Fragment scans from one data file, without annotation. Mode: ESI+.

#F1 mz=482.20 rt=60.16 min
482.2000, 100
